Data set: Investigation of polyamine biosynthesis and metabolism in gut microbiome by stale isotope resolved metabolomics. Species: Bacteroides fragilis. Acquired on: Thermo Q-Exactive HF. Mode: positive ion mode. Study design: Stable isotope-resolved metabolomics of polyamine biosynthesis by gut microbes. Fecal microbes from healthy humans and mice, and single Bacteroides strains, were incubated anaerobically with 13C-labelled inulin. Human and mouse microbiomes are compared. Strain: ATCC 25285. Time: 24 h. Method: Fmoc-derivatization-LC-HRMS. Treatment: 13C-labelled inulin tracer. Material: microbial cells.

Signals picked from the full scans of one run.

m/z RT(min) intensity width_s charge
154.990 10.55 4.0e6 51 1
231.578 10.55 1.7e6 8 -
161.107 10.56 2.4e6 8 1
132.102 10.57 7.4e6 4 -
825.299 10.57 6.3e6 9 1
205.097 10.57 5.4e6 8 1
220.070 10.57 3.4e6 12 2
376.152 10.57 3.3e6 2 1
405.158 10.57 2.4e6 8 1
114.092 10.57 2.0e6 3 -
547.259 10.57 1.9e6 2 -
188.071 10.57 1.5e6 2 -
410.137 10.57 1.4e6 2 -
421.132 10.57 1.4e6 8 1
415.212 10.57 1.3e6 2 -
179.082 10.57 1.2e6 11 -
360.121 10.57 1.1e6 2 -
182.985 10.57 1.1e6 48 -
569.241 10.57 1.0e6 2 -
392.127 10.57 9.8e5 4 -
210.068 10.57 9.1e5 16 -
314.305 10.57 8.6e5 2 -
219.051 10.58 1.1e6 8 -
236.071 10.58 8.4e5 9 -
113.964 10.59 3.5e6 8 -
432.127 10.59 2.3e6 9 2
110.020 10.61 3.8e6 3 -
144.982 10.62 7.1e6 54 -
853.330 10.62 9.6e5 8 1
479.150 10.63 8.2e5 7 -
279.232 10.63 8.1e5 31 -
316.131 10.67 1.1e6 8 1
196.070 10.67 7.7e5 8 2
294.149 10.68 4.8e6 9 1
390.311 10.68 3.1e6 12 2
82.538 10.68 2.3e6 23 -
114.092 10.68 1.9e6 6 -
422.399 10.69 1.5e6 9 1
195.175 10.69 1.2e6 9 1
207.578 10.69 7.7e5 8 2
113.964 10.72 3.3e6 7 -
204.138 10.74 1.7e6 10 1
299.258 10.74 1.1e6 20 1
271.227 10.75 2.3e6 19 1
477.134 10.75 2.2e6 10 1
208.586 10.75 1.2e6 10 -
317.269 10.75 9.7e5 11 1
446.205 10.75 7.9e5 8 1
212.237 10.75 7.8e5 10 1
118.087 10.77 7.3e6 11 -
113.964 10.77 3.4e6 8 -
254.248 10.77 2.2e6 11 1
296.165 10.77 1.3e6 8 1
197.078 10.77 9.7e5 10 2
662.286 10.77 8.8e5 8 1
98.513 10.78 8.2e6 14 -
235.169 10.81 5.5e6 8 1
102.034 10.81 5.0e6 9 -
110.020 10.81 4.9e6 4 -
132.102 10.81 4.7e6 7 -
111.039 10.81 4.2e6 6 -
120.081 10.81 3.7e6 13 -
376.152 10.81 2.1e6 3 1
114.092 10.81 2.1e6 33 1
125.986 10.81 1.9e6 11 -
308.094 10.81 1.4e6 9 2
355.164 10.81 8.7e5 8 -
577.233 10.82 5.6e6 9 1
225.221 10.82 9.2e5 17 -
688.301 10.82 7.7e5 9 -
85.077 10.83 1.5e6 2 -
110.072 10.83 8.3e5 6 -
98.512 10.84 7.5e6 12 -
249.185 10.84 1.0e6 8 1
479.150 10.84 1.0e6 7 1
83.061 10.84 9.9e5 3 -
130.159 10.86 2.3e6 3 -
110.020 10.87 4.1e6 6 -
507.144 10.87 8.4e5 9 1
113.964 10.88 3.5e6 2 -
654.294 10.88 3.1e6 9 1
585.236 10.88 2.6e6 12 1
301.104 10.88 2.4e6 6 2
130.159 10.90 2.2e6 3 -
113.964 10.91 3.0e6 3 -
632.312 10.92 6.8e6 12 1
85.077 10.92 3.4e6 5 -
102.034 10.92 2.4e6 8 -
83.061 10.92 2.1e6 3 -
116.071 10.92 1.2e6 13 -
110.072 10.92 1.0e6 3 -
761.319 10.94 8.1e6 9 -
399.635 10.94 2.4e6 6 2
350.173 10.94 1.1e6 9 -
777.338 10.94 9.2e5 11 1
784.303 10.94 8.2e5 10 -
315.102 10.95 2.0e6 5 2
103.055 10.98 4.0e6 3 -
782.298 10.98 4.0e6 10 1
762.322 10.98 3.3e6 9 1
212.574 10.98 2.3e6 17 -
593.255 10.98 2.3e6 10 -
798.272 10.98 1.1e6 10 -
608.276 10.98 9.5e5 11 -
487.182 10.98 8.6e5 5 -
486.680 10.98 8.4e5 10 -
118.065 10.99 6.5e6 3 -
369.181 10.99 2.7e6 9 1
83.061 10.99 1.4e6 2 -
455.160 11.00 2.2e6 7 1
371.124 11.00 1.3e6 13 -
471.134 11.00 1.2e6 7 1
433.178 11.01 4.0e6 9 1
613.231 11.01 1.8e6 6 1
618.296 11.01 1.5e6 8 1
179.076 11.01 1.5e6 4 -
450.204 11.01 8.3e5 8 1
622.233 11.02 1.6e6 6 1
521.207 11.02 9.1e5 7 1
179.101 11.02 8.1e5 5 -
658.259 11.02 7.7e5 8 1
397.201 11.03 1.8e6 7 -
304.873 11.03 1.6e6 7 -
77.039 11.03 1.2e6 5 -
428.117 11.04 1.4e6 15 1
79.055 11.04 1.1e6 8 -
361.191 11.04 9.9e5 11 -
563.163 11.04 7.6e5 10 1
200.565 11.05 7.7e6 16 2
199.546 11.05 4.2e6 18 2
122.097 11.05 2.3e6 8 -
484.473 11.05 1.7e6 12 -
414.227 11.05 1.4e6 7 -
698.808 11.05 1.2e6 7 2
419.183 11.05 1.2e6 8 1
326.269 11.05 1.2e6 16 -
336.326 11.05 1.0e6 46 -
389.222 11.05 1.0e6 12 1
146.097 11.05 8.5e5 5 -
255.646 11.05 7.9e5 9 -
435.157 11.05 7.7e5 7 -
534.717 11.06 4.4e6 8 2
706.295 11.06 3.2e6 5 2
413.301 11.06 3.2e6 8 1
729.311 11.06 2.7e6 17 1
542.702 11.06 2.2e6 6 2
714.282 11.06 2.0e6 6 2
76.368 11.06 9.9e5 6 -
444.089 11.06 8.4e5 14 -
578.290 11.06 1.1e6 7 2
281.248 11.06 8.4e5 22 -
698.306 11.07 1.0e6 6 1
191.560 11.07 8.5e5 18 -
376.152 11.08 2.5e6 4 -
367.202 11.08 1.6e6 3 1
703.316 11.08 1.3e6 4 1
389.184 11.08 1.3e6 3 -
360.121 11.08 9.8e5 5 -
547.259 11.08 9.3e5 4 -
415.212 11.08 8.9e5 5 -
188.071 11.08 8.0e5 2 -
382.141 11.08 7.8e5 11 -
118.065 11.09 7.2e6 2 -
372.347 11.12 7.7e5 9 -
330.264 11.14 1.5e6 14 1
277.180 11.14 8.1e5 8 -
85.077 11.15 3.4e6 2 -
92.037 11.17 1.3e6 124 -
163.075 11.18 6.3e6 11 1
343.154 11.18 1.2e6 11 -
220.059 11.18 1.1e6 18 -
85.077 11.19 3.0e6 2 -
83.061 11.19 2.0e6 2 -
110.072 11.19 1.5e6 5 -
124.087 11.19 1.3e6 2 -
296.165 11.20 2.6e6 8 1
769.303 11.20 1.4e6 8 1
118.087 11.21 6.5e6 12 1
110.020 11.21 3.4e6 30 -
365.136 11.21 2.6e6 12 -
111.039 11.21 2.6e6 7 -
130.159 11.21 2.5e6 18 -
354.170 11.21 2.3e6 18 1
102.034 11.21 2.3e6 6 -
402.305 11.21 1.4e6 11 1
314.305 11.21 1.1e6 3 -
86.097 11.21 1.1e6 18 -
747.322 11.21 9.7e5 7 1
410.137 11.21 8.6e5 6 -
210.076 11.21 7.7e5 16 -
98.512 11.24 6.4e6 25 -
401.301 11.25 5.7e6 12 -
251.164 11.29 3.0e6 9 1
182.081 11.32 6.6e6 4 1
120.081 11.32 3.8e6 10 -
360.159 11.32 2.9e6 5 1
215.594 11.32 2.1e6 8 2
388.154 11.32 1.6e6 9 1
540.426 11.32 1.3e6 2 1
358.368 11.32 1.1e6 2 -
